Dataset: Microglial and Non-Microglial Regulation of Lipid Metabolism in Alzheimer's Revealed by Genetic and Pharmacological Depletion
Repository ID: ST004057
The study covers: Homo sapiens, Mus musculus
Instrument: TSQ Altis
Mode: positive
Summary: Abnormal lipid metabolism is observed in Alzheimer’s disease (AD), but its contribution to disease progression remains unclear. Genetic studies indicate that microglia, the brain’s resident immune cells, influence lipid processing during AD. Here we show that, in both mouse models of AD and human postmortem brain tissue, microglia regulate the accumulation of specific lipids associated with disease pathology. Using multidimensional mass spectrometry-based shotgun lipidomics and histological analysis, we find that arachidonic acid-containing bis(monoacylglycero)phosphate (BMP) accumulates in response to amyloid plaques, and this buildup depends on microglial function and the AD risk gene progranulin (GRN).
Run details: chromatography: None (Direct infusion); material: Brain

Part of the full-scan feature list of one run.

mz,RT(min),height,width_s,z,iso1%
532.8,0.94,4.0e5,5,-,-
838.1,0.94,3.9e5,4,-,-
512.5,0.94,3.9e5,5,-,-
959.0,0.94,3.8e5,9,-,-
977.4,0.94,3.8e5,271,-,-
950.2,0.95,5.4e5,247,-,-
974.3,0.95,5.3e5,278,-,-
939.4,0.95,5.2e5,267,-,-
577.6,0.95,4.7e5,12,-,-
736.4,0.95,4.7e5,306,-,-
982.4,0.95,4.6e5,287,1,87
992.1,0.95,4.4e5,258,1,93
684.6,0.95,4.4e5,264,-,-
944.5,0.95,4.1e5,257,-,-
967.9,0.95,3.9e5,250,-,-
567.4,0.95,3.8e5,23,-,-
550.5,0.95,4.0e6,23,1,47
798.4,0.95,1.1e6,28,-,-
734.5,0.95,1.0e6,259,-,-
722.4,0.95,6.5e5,12,-,-
522.6,0.95,6.0e5,12,-,-
700.7,0.95,5.9e5,246,-,-
525.1,0.95,5.8e5,12,1,38
578.5,0.95,5.5e5,25,-,-
864.4,0.95,5.3e5,300,-,-
880.4,0.95,5.3e5,272,-,-
759.5,0.95,5.2e5,6,-,-
926.4,0.95,5.2e5,274,-,-
755.5,0.95,5.0e5,23,-,-
827.5,0.95,4.9e5,8,-,-
845.5,0.95,4.9e5,263,-,-
687.5,0.95,4.7e5,274,-,-
569.2,0.95,4.7e5,5,1,60
657.1,0.95,4.4e5,6,-,-
745.6,0.95,4.3e5,10,-,-
716.5,0.95,4.3e5,19,-,-
599.5,0.95,4.3e5,6,-,-
887.5,0.95,4.3e5,264,-,-
959.7,0.95,4.2e5,7,1,56
647.6,0.95,4.2e5,7,-,-
697.7,0.95,4.2e5,6,-,-
744.7,0.95,4.1e5,252,-,-
696.2,0.95,4.1e5,4,-,-
690.3,0.95,4.1e5,258,-,-
873.3,0.95,4.0e5,7,-,-
718.5,0.95,4.0e5,253,-,-
627.1,0.95,3.8e5,258,-,-
720.6,0.95,3.8e5,10,-,-
554.9,0.95,3.8e5,7,-,-
586.9,0.95,3.8e5,6,-,-
588.7,0.95,3.8e5,9,-,-
898.0,0.95,3.8e5,5,-,-
820.3,0.96,5.5e5,250,1,79
605.4,0.96,4.6e5,255,-,-
504.3,0.96,4.1e5,4,-,-
677.6,0.96,4.1e5,248,-,-
984.3,0.96,4.1e5,261,1,82
895.0,0.96,3.9e5,7,-,-
553.5,0.97,6.0e5,11,-,-
726.4,0.97,4.0e5,255,-,-
980.8,0.97,3.8e5,246,-,-
798.7,0.98,5.9e5,244,-,-
824.5,0.99,6.3e5,272,-,-
530.8,0.99,4.1e5,7,-,-
760.7,0.99,4.1e5,245,-,-
942.4,1.00,4.4e5,274,-,-
845.0,1.00,4.2e5,250,-,-
950.5,1.00,4.5e5,258,-,-
848.0,5.02,4.7e5,248,-,-
699.1,5.02,3.9e5,244,-,-
673.7,5.03,4.2e5,256,-,-
927.0,5.04,4.6e5,259,-,-
926.1,5.04,4.0e5,251,-,-
663.2,5.06,4.6e5,251,-,-
882.6,5.06,4.2e5,267,-,-
641.3,5.07,4.9e5,253,-,-
750.5,5.07,4.8e5,273,-,-
864.9,5.07,4.4e5,247,-,-
660.7,5.07,3.9e5,255,-,-
804.2,5.08,5.7e5,7,-,-
876.4,5.08,4.9e5,276,-,-
724.3,5.08,4.4e5,267,-,-
639.3,5.08,4.0e5,252,-,-
900.7,5.08,3.9e5,10,-,-
847.1,5.08,3.8e5,252,-,-
910.1,5.08,3.8e5,5,-,-
637.0,5.10,5.6e5,14,-,-
764.2,5.10,5.1e5,6,-,-
735.3,5.10,5.0e5,15,-,-
631.3,5.10,4.8e5,299,-,-
989.1,5.10,4.6e5,247,-,-
685.4,5.10,4.2e5,351,1,68
747.2,5.10,4.0e5,284,-,-
675.8,5.10,4.0e5,248,-,-
863.4,5.11,4.2e5,286,-,-
662.8,5.11,4.2e5,16,-,-
960.5,5.11,3.9e5,271,-,-
632.5,5.12,4.0e5,253,-,-
922.5,5.12,4.0e5,274,-,-
635.2,5.14,4.4e5,260,-,-
648.5,5.14,4.2e5,260,-,-
895.0,5.15,4.5e5,13,-,-
736.2,5.15,3.9e5,6,-,-
679.4,5.18,6.2e5,295,-,-
678.9,5.18,4.3e5,256,-,-
884.4,5.18,4.0e5,290,1,85
691.4,5.19,5.5e5,323,-,-
897.4,5.19,4.6e5,335,1,68
988.4,5.19,4.3e5,47,-,-
601.0,5.19,3.9e5,5,-,-
609.2,5.20,4.8e5,27,-,-
619.0,5.20,4.1e5,39,-,-
949.4,5.20,4.1e5,271,1,94
952.1,5.20,3.9e5,6,-,-
907.8,5.20,3.9e5,12,-,-
735.5,5.22,5.0e5,277,-,-
909.4,5.22,4.8e5,274,-,-
631.7,5.22,4.4e5,14,1,66
649.3,5.22,4.2e5,337,-,-
856.5,5.23,6.5e5,10,-,-
758.4,5.23,4.6e5,272,-,-
669.7,5.23,4.3e5,6,-,-
841.0,5.23,4.1e5,11,-,-
877.6,5.23,4.1e5,33,-,-
659.2,5.23,4.0e5,266,-,-
907.1,5.23,3.9e5,12,-,-
873.7,5.23,3.9e5,11,-,-
607.0,5.24,5.2e5,3,-,-
653.4,5.24,4.5e5,268,-,-
987.4,5.24,3.9e5,27,-,-
633.2,5.26,4.2e5,4,-,-
613.0,5.27,4.0e5,276,-,-
826.2,5.28,6.3e5,263,1,74
952.4,5.28,4.9e5,306,-,-
992.3,5.28,4.2e5,55,-,-
661.8,5.28,4.0e5,3,-,-
905.6,5.28,3.8e5,267,-,-
659.9,5.28,3.8e5,34,-,-
860.9,5.28,3.8e5,16,-,-
652.9,5.30,4.8e5,273,-,-
708.9,5.30,4.5e5,15,-,-
722.7,5.30,4.1e5,6,-,-
862.8,5.30,3.9e5,13,-,-
866.7,5.31,4.5e5,5,-,-
828.7,5.31,4.1e5,22,-,-
954.5,5.31,4.1e5,304,1,91
864.9,5.31,3.9e5,13,-,-
774.7,5.32,6.7e5,5,-,-
971.6,5.32,4.4e5,16,-,-
733.1,5.32,4.3e5,262,-,-
705.5,5.32,4.2e5,283,-,-
826.4,5.34,6.1e5,277,-,-
943.5,5.34,5.0e5,8,-,-
912.6,5.34,4.1e5,7,1,76
914.4,5.35,4.3e5,46,-,-
980.3,5.35,4.2e5,16,-,-
923.6,5.35,3.9e5,6,-,-
870.5,5.36,5.1e5,32,-,-
643.1,5.36,4.2e5,48,-,-
924.4,5.36,4.0e5,40,1,89
675.1,5.36,3.9e5,262,-,-
953.2,5.36,3.8e5,23,-,-
726.3,5.38,6.3e5,10,-,-
905.4,5.38,4.7e5,9,-,-
727.9,5.38,4.6e5,6,-,-
940.9,5.38,4.1e5,6,-,-
651.4,5.39,4.9e5,27,-,-
947.5,5.39,4.6e5,276,-,-
605.2,5.39,4.5e5,315,-,-
904.1,5.39,4.2e5,11,-,-
637.2,5.40,6.0e5,26,-,-
908.4,5.40,4.8e5,288,-,-
754.7,5.40,4.6e5,16,-,-
773.3,5.40,4.5e5,15,-,-
628.5,5.40,4.1e5,295,-,-
906.8,5.40,3.9e5,13,-,-
852.1,5.42,4.5e5,6,-,-
647.0,5.42,4.3e5,14,-,-
873.4,5.42,4.3e5,22,-,-
760.6,5.42,4.0e5,17,-,-
778.2,5.42,3.8e5,11,-,-
823.4,5.43,5.4e5,50,-,-
988.7,5.43,4.3e5,14,1,95
880.3,5.44,4.4e5,29,-,-
801.5,5.44,4.4e5,274,-,-
616.8,5.46,4.5e5,10,-,-
617.8,5.46,4.0e5,10,-,-
685.6,5.47,5.8e5,7,-,-
996.1,5.47,5.7e5,2,-,-
862.4,5.47,5.0e5,40,-,-
686.6,5.47,4.6e5,7,-,-
874.0,5.47,4.0e5,6,-,-
724.5,5.48,4.7e5,18,-,-
847.7,5.50,4.7e5,7,-,-
611.4,5.51,6.6e5,5,-,-
613.2,5.51,5.9e5,9,-,-
940.5,5.51,5.5e5,18,-,-
700.2,5.51,4.4e5,7,-,-
632.3,5.51,4.1e5,18,-,-
844.4,5.51,4.1e5,37,-,-
